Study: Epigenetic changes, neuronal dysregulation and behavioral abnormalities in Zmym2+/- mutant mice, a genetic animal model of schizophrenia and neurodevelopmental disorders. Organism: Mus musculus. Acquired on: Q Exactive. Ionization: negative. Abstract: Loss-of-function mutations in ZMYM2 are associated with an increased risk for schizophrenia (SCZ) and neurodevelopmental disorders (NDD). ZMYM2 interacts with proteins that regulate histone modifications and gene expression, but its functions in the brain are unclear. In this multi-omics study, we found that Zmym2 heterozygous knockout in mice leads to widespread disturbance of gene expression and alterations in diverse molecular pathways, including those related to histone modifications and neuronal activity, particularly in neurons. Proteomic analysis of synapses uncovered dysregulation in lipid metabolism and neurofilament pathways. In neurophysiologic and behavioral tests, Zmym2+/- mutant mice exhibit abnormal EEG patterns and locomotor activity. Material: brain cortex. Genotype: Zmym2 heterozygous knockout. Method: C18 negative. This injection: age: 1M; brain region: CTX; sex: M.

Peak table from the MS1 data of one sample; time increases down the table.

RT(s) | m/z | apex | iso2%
1147 | 130.041 | 8.2e5 | -
1147 | 90.009 | 6.5e5 | -
1147 | 141.017 | 6.3e5 | -
1147 | 116.025 | 5.4e5 | -
1147 | 134.894 | 2.9e6 | -
1147 | 133.999 | 1.9e6 | -
1147 | 136.891 | 8.8e5 | -
1147 | 110.007 | 8.0e5 | -
1147 | 121.029 | 5.3e5 | -
1147 | 425.363 | 3.9e5 | -
1147 | 135.895 | 3.2e5 | -
1148 | 110.008 | 6.9e5 | -
1148 | 107.036 | 1.2e6 | 9
1148 | 145.052 | 8.9e5 | -
1148 | 107.044 | 7.0e5 | -
1148 | 172.062 | 3.8e5 | -
1148 | 118.041 | 3.3e5 | -
1148 | 83.025 | 1.3e6 | -
1148 | 133.052 | 5.7e5 | -
1148 | 157.052 | 5.7e5 | -
1148 | 120.057 | 5.5e5 | -
1148 | 132.057 | 4.3e5 | -
1148 | 171.067 | 3.8e5 | -
1148 | 213.089 | 3.3e5 | -
1148 | 147.067 | 3.1e5 | -
1148 | 186.078 | 3.1e5 | -
1148 | 91.030 | 2.8e5 | -
1150 | 133.999 | 1.5e6 | -
1151 | 131.036 | 8.7e5 | -
1151 | 145.051 | 5.8e5 | -
1152 | 146.011 | 9.3e5 | -
1152 | 149.988 | 5.8e5 | -
1152 | 107.036 | 3.7e5 | -
1155 | 131.036 | 3.8e5 | -
1155 | 107.036 | 8.3e5 | -
1155 | 145.052 | 6.9e5 | -
1155 | 90.009 | 4.9e5 | -
1155 | 130.041 | 4.2e5 | -
1155 | 133.052 | 3.2e5 | -
1155 | 157.052 | 3.2e5 | -
